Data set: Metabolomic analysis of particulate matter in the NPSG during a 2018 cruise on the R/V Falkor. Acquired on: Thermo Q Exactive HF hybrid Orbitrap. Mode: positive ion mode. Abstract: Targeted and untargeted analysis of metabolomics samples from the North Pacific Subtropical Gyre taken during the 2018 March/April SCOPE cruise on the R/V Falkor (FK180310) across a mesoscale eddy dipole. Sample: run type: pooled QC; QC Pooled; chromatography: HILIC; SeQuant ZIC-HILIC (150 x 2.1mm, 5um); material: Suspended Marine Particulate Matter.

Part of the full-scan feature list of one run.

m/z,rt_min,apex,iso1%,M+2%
137.984,1.64,6.0e4,-,-
464.286,1.64,5.3e4,-,-
243.159,1.64,5.1e4,-,-
80.948,1.64,4.8e4,-,-
255.159,1.65,1.8e5,-,-
280.176,1.65,1.8e5,-,-
167.143,1.65,6.9e4,-,-
192.138,1.65,6.7e4,-,-
158.027,1.65,6.1e4,-,-
228.196,1.67,1.7e5,-,-
236.149,1.67,1.3e5,-,-
98.985,1.67,1.2e5,-,-
241.106,1.67,1.2e5,-,-
264.181,1.67,9.1e4,-,-
219.123,1.67,9.0e4,-,-
239.164,1.67,8.2e4,-,-
358.260,1.67,5.3e4,-,-
381.189,1.67,5.1e4,-,-
244.191,1.67,4.7e4,-,-
295.190,1.68,6.5e4,-,-
432.259,1.68,5.8e4,-,-
153.102,1.68,4.9e4,-,-
275.149,1.68,4.8e4,-,-
273.169,1.68,4.7e4,-,-
149.060,1.70,8.6e4,-,-
434.275,1.70,6.5e4,-,-
350.181,1.70,6.1e4,-,-
228.131,1.70,5.7e4,-,-
159.117,1.70,5.4e4,-,-
163.133,1.71,8.1e4,-,-
220.133,1.73,5.7e4,-,-
157.170,1.74,5.4e4,-,-
256.155,1.74,5.1e4,-,-
476.307,1.76,2.2e5,-,-
135.117,1.76,9.5e4,-,-
520.332,1.76,8.3e4,-,-
339.142,1.76,6.9e4,-,-
207.138,1.76,6.6e4,-,-
293.136,1.76,6.5e4,-,-
462.271,1.76,6.2e4,-,-
184.105,1.76,5.3e4,-,-
183.113,1.76,5.2e4,-,-
113.071,1.76,5.2e4,-,-
161.133,1.76,4.7e4,-,-
194.154,1.77,7.3e4,-,-
104.009,1.77,6.2e4,-,-
173.117,1.77,5.2e4,-,-
167.118,1.77,4.8e4,-,-
290.269,1.77,4.3e4,-,-
268.155,1.79,5.4e4,-,-
99.092,1.80,1.4e5,-,-
251.164,1.80,6.2e4,-,-
127.112,1.80,4.9e4,-,-
335.189,1.80,4.6e4,-,-
289.249,1.82,1.5e5,-,-
193.144,1.82,8.0e4,-,-
190.032,1.82,7.9e4,-,-
136.087,1.82,5.0e4,-,-
309.168,1.82,4.9e4,-,-
266.173,1.83,1.8e5,-,-
327.201,1.83,1.5e5,-,-
315.180,1.83,7.0e4,-,-
140.107,1.83,5.8e4,-,-
434.239,1.83,5.1e4,-,-
158.118,1.85,9.9e4,-,-
365.237,1.87,5.6e4,-,-
248.186,1.87,5.0e4,-,-
383.400,1.87,4.7e4,-,-
305.157,1.90,9.4e4,-,-
191.107,1.91,6.2e4,-,-
222.149,1.91,5.6e4,-,-
508.847,1.91,4.8e4,-,-
212.165,1.93,1.6e5,-,-
230.175,1.93,1.4e5,-,-
143.107,1.93,6.1e4,-,-
281.137,1.93,5.7e4,-,-
292.139,1.93,5.5e4,-,-
141.055,1.93,4.7e4,-,-
192.160,1.94,7.6e4,-,-
363.221,1.94,6.3e4,-,-
335.978,1.94,5.5e4,-,-
293.136,1.94,4.7e4,-,-
261.132,1.96,1.8e5,-,-
147.931,1.96,1.5e5,-,-
149.931,1.96,1.2e5,-,-
450.270,1.97,7.5e4,-,-
173.117,1.97,6.7e4,-,-
388.233,1.99,5.6e4,-,-
432.260,1.99,5.5e4,-,-
240.123,1.99,5.3e4,-,-
153.102,1.99,5.2e4,-,-
117.103,2.00,1.3e5,-,-
228.160,2.00,9.3e4,-,-
214.144,2.00,9.2e4,-,-
239.089,2.00,7.3e4,-,-
117.091,2.00,6.9e4,-,-
332.243,2.00,6.2e4,-,-
323.147,2.00,6.0e4,-,-
139.086,2.00,6.0e4,-,-
183.113,2.00,5.8e4,-,-
